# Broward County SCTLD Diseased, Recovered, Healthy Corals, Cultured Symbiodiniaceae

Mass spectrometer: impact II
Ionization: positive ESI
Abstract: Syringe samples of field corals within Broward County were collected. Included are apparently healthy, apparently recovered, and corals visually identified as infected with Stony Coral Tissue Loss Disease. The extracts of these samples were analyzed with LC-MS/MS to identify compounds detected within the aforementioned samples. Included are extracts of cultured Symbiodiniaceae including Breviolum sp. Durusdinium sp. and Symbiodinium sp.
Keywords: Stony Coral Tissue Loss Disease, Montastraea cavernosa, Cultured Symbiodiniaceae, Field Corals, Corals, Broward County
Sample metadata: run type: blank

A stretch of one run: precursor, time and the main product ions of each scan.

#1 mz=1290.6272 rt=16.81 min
637.305	100
1290.633	30
654.331	23
659.287	13
975.458	8

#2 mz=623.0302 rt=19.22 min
223.052	100
623.032	94
540.007	63
279.115	46
393.971	31

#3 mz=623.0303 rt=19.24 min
623.031	100
223.051	89
540.005	79
455.987	35

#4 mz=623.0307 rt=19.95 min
105.069	100
540.007	43
393.971	22
455.989	15
